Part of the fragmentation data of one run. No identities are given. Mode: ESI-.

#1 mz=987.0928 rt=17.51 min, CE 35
337.041 (100.0) 445.047 (9.0) 461.206 (4.2) 612.970 (17.0) 630.809 (43.1) 925.245 (3.1) 950.644 (3.5) 968.326 (63.0)

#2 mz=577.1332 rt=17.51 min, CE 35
245.068 (3.7) 287.049 (7.9) 289.162 (20.3) 299.160 (5.4) 407.105 (48.8) 425.031 (100.0) 451.069 (28.6) 559.153 (10.6)

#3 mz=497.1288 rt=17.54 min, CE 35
153.166 (7.3) 160.988 (4.6) 169.095 (3.5) 317.213 (3.8) 335.087 (8.3) 343.077 (23.5) 345.047 (4.6) 348.158 (7.5) 363.131 (3.2) 417.369 (3.3) 432.895 (3.3) 450.410 (35.4) 451.021 (100.0) 453.060 (6.3) 459.193 (4.4) 478.896 (13.0)

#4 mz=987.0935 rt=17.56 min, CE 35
337.105 (100.0) 443.066 (3.2) 445.108 (7.2) 569.111 (3.8) 604.984 (3.4) 612.954 (23.2) 630.794 (38.3) 736.954 (3.1) 754.968 (5.9) 888.845 (11.3) 906.784 (26.1) 924.689 (12.0) 932.794 (6.5) 950.615 (19.1) 968.033 (55.5) 968.818 (50.5)

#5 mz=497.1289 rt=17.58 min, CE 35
168.926 (7.2) 195.067 (4.7) 291.195 (3.7) 299.298 (3.8) 325.171 (6.8) 329.063 (3.7) 335.275 (5.1) 339.238 (3.3) 341.417 (3.2) 343.069 (17.7) 344.127 (23.9) 345.062 (17.9) 353.007 (4.8) 360.109 (5.7) 407.046 (7.1) 413.450 (7.3) 434.942 (5.3) 450.901 (100.0) 453.226 (9.7) 472.985 (3.0) 479.126 (12.1) 487.443 (8.4)

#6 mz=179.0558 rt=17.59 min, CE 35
71.093 (11.8) 87.062 (9.6) 89.036 (75.2) 101.056 (8.5) 105.964 (3.1) 106.902 (5.0) 113.048 (19.2) 119.011 (43.5) 125.070 (4.1) 130.997 (21.2) 135.012 (28.0) 143.031 (85.5) 148.842 (4.1) 159.008 (6.1) 161.151 (100.0)

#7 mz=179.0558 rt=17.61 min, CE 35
87.066 (10.9) 88.976 (63.5) 100.944 (8.6) 113.102 (21.1) 125.101 (4.2) 131.038 (10.1) 134.995 (17.1) 143.073 (69.5) 149.056 (9.5) 159.139 (9.2) 161.039 (100.0)

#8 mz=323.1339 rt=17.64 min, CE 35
95.066 (3.4) 101.112 (65.7) 113.100 (91.0) 119.040 (100.0) 125.092 (7.9) 131.014 (32.5) 143.127 (67.4) 148.900 (11.3) 161.114 (56.7) 178.944 (37.3) 244.173 (5.7) 245.254 (7.2) 288.050 (3.7)

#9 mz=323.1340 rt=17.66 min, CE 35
99.139 (3.3) 101.082 (66.6) 113.082 (87.1) 119.004 (100.0) 125.153 (11.1) 130.981 (27.3) 143.043 (59.4) 149.113 (6.0) 161.011 (54.8) 178.961 (35.1) 244.120 (3.5) 245.134 (5.6)

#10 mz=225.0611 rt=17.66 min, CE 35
179.076 (100.0)

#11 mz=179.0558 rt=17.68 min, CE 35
89.097 (76.1) 101.049 (8.1) 107.014 (5.7) 113.011 (16.5) 117.145 (7.0) 118.990 (44.5) 125.077 (9.2) 131.143 (22.6) 135.092 (14.2) 143.069 (57.9) 149.079 (8.9) 159.100 (4.1) 160.993 (100.0)

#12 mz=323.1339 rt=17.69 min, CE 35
100.964 (67.2) 112.990 (100.0) 119.007 (99.5) 125.008 (9.6) 130.988 (28.7) 143.074 (61.2) 148.890 (13.9) 161.062 (49.9) 178.993 (28.0) 244.282 (3.2) 289.111 (3.5)

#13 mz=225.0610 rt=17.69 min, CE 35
179.032 (100.0)

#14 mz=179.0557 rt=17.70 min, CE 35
59.092 (3.3) 86.988 (10.4) 89.031 (63.6) 101.023 (8.5) 113.080 (15.7) 117.149 (5.2) 118.948 (48.5) 125.069 (5.5) 131.004 (11.4) 134.936 (17.4) 142.977 (57.2) 148.911 (8.7) 159.148 (3.1) 160.950 (100.0)

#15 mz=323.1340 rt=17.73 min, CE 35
97.039 (3.6) 101.019 (60.4) 113.062 (85.3) 119.012 (100.0) 125.077 (5.3) 130.999 (29.4) 142.997 (62.3) 149.067 (14.9) 160.983 (50.3) 177.982 (3.4) 178.933 (35.9) 244.175 (7.7) 245.241 (13.9) 278.924 (4.5) 288.065 (4.3) 289.130 (7.1)

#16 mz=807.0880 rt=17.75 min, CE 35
301.059 (7.4) 353.137 (4.2) 461.119 (3.6) 463.063 (14.6) 475.072 (24.7) 493.005 (8.6) 518.981 (7.6) 523.118 (18.2) 593.110 (5.1) 612.920 (7.7) 630.839 (20.6) 632.356 (4.2) 632.973 (29.1) 637.074 (4.6) 645.119 (17.3) 660.979 (11.7) 663.043 (4.2) 670.953 (25.3) 678.978 (7.5) 688.909 (100.0) 703.037 (3.5) 706.819 (11.4) 746.724 (21.5) 762.952 (4.8) 778.714 (8.3) 788.949 (6.7)

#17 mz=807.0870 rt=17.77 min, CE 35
301.036 (7.1) 353.092 (3.7) 461.166 (4.0) 463.127 (15.3) 475.076 (23.2) 493.004 (8.6) 501.022 (3.9) 505.140 (3.1) 518.957 (7.5) 523.187 (16.2) 593.121 (6.0) 613.077 (6.8) 630.923 (20.1) 632.891 (31.3) 636.984 (4.7) 644.940 (18.6) 661.082 (11.5) 662.939 (4.4) 671.032 (23.3) 679.035 (7.0) 688.897 (100.0) 706.832 (10.4) 746.908 (19.3) 762.823 (4.4) 778.894 (8.9) 788.878 (9.9)

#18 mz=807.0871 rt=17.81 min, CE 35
301.082 (7.5) 353.106 (5.2) 462.990 (16.7) 475.103 (21.7) 493.107 (8.0) 518.979 (8.1) 522.996 (20.8) 587.006 (3.1) 593.099 (5.6) 613.017 (7.6) 630.920 (22.4) 632.862 (32.1) 636.971 (3.9) 645.033 (19.9) 660.944 (10.9) 662.990 (5.1) 671.030 (22.3) 678.984 (5.3) 688.963 (100.0) 703.006 (4.2) 706.993 (10.8) 746.777 (20.5) 763.079 (4.1) 778.964 (9.3) 788.872 (9.7)

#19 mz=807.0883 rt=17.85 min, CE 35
301.072 (6.3) 353.177 (6.0) 461.155 (4.3) 463.065 (16.0) 475.110 (23.4) 493.066 (8.9) 501.112 (4.0) 505.137 (3.1) 518.882 (6.7) 522.950 (19.8) 576.986 (3.6) 587.023 (3.4) 593.110 (5.5) 612.944 (7.1) 630.903 (23.4) 632.853 (31.8) 637.015 (3.2) 645.052 (15.6) 660.985 (12.4) 662.959 (3.8) 670.975 (23.9) 678.961 (5.3) 688.857 (100.0) 703.039 (3.2) 706.838 (8.0) 746.824 (19.8) 762.926 (4.9) 778.784 (9.8) 788.907 (9.2)

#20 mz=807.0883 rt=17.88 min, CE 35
301.104 (6.1) 461.134 (3.6) 463.037 (14.6) 475.135 (22.4) 493.042 (8.5) 518.859 (8.1) 523.004 (19.1) 593.073 (5.9) 612.862 (8.1) 630.843 (18.8) 632.988 (31.1) 637.021 (3.0) 644.466 (3.3) 645.118 (16.6) 660.822 (11.7) 662.978 (5.5) 671.071 (22.3) 678.900 (7.4) 688.853 (100.0) 706.787 (11.2) 746.709 (24.7) 763.018 (5.1) 778.760 (9.3) 788.791 (10.6)

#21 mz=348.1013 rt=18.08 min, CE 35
207.122 (100.0) 304.085 (89.7)

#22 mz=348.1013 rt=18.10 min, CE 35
207.067 (100.0) 304.042 (81.2)

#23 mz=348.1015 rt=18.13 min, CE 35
207.068 (100.0) 304.102 (82.5)

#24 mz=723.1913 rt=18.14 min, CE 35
245.161 (4.9) 269.121 (22.4) 289.137 (17.2) 407.103 (100.0) 425.040 (53.0) 433.133 (30.9) 445.178 (4.3) 451.112 (11.8) 541.125 (3.9) 559.077 (13.5) 571.012 (17.5) 576.972 (12.9) 596.997 (14.9)

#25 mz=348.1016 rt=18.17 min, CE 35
207.061 (100.0) 304.077 (78.3)

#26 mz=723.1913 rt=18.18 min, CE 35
245.050 (4.8) 269.072 (24.5) 289.161 (19.6) 407.070 (100.0) 424.511 (4.3) 425.155 (50.0) 433.084 (33.6) 445.068 (4.8) 451.171 (12.3) 541.173 (3.7) 559.042 (13.0) 571.001 (22.0) 576.943 (12.2) 597.021 (12.9)

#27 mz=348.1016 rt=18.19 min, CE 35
207.078 (100.0) 304.096 (78.4)

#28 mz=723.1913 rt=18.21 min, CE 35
225.073 (3.0) 245.165 (5.8) 269.060 (23.6) 289.176 (17.3) 407.130 (100.0) 425.093 (54.7) 433.021 (30.3) 445.100 (4.3) 451.209 (8.4) 541.088 (3.4) 559.139 (11.9) 570.982 (18.3) 577.007 (12.3) 597.096 (13.3)

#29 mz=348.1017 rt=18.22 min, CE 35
207.161 (100.0) 304.076 (87.3)

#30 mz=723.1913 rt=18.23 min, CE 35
245.198 (7.3) 246.122 (4.1) 269.093 (31.1) 270.163 (16.5) 289.080 (25.3) 290.163 (12.4) 331.148 (3.0) 407.123 (98.0) 408.107 (100.0) 425.048 (53.6) 426.104 (50.6) 433.032 (36.4) 434.091 (29.9) 445.091 (5.5) 446.151 (4.7) 451.070 (15.8) 452.141 (11.2) 542.151 (5.0) 559.094 (16.1) 560.053 (18.1) 571.068 (15.2) 572.132 (24.9) 577.061 (14.0) 578.142 (17.5) 597.072 (15.6) 598.006 (18.9)

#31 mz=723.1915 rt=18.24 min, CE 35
245.194 (5.4) 269.114 (23.8) 289.109 (18.2) 407.134 (100.0) 425.061 (53.5) 433.036 (33.5) 445.131 (4.4) 451.120 (9.4) 540.987 (3.2) 559.030 (14.0) 570.997 (22.6) 577.136 (12.6) 597.003 (14.1)

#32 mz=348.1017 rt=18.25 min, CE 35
207.027 (100.0) 304.050 (83.6)

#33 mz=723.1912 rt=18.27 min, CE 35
245.206 (6.0) 269.137 (24.1) 273.115 (3.0) 289.094 (18.2) 381.171 (3.1) 407.135 (100.0) 425.089 (56.7) 433.061 (30.2) 445.111 (4.4) 450.973 (12.3) 541.111 (4.4) 559.042 (14.1) 571.046 (19.4) 577.069 (13.8) 597.003 (15.1)

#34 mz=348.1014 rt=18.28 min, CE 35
207.125 (100.0) 304.090 (82.4)

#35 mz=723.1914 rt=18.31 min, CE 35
245.105 (5.3) 269.090 (23.2) 289.107 (21.1) 407.079 (100.0) 425.025 (52.6) 433.096 (32.8) 445.156 (4.2) 451.197 (11.6) 541.100 (4.0) 559.105 (12.0) 571.167 (19.8) 577.054 (14.7) 597.085 (15.0)

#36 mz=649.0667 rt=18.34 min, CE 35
599.469 (12.2) 612.983 (8.1) 630.194 (8.3) 630.809 (100.0)

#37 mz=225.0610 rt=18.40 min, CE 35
178.960 (100.0)

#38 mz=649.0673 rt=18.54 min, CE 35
599.417 (6.4) 612.998 (7.3) 630.261 (12.2) 630.949 (100.0)

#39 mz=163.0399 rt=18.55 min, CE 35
119.034 (100.0)

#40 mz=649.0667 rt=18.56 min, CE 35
573.016 (3.7) 599.386 (4.7) 612.992 (7.4) 630.800 (100.0)

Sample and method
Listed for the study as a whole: Jatropha curcas, blank sample
Mass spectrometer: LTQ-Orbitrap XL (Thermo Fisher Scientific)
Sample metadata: organism: Jatropha curcas; tissue: fruit; dev stage: stage 4; isolate: KDRI2022_SE15_JC0004
Project: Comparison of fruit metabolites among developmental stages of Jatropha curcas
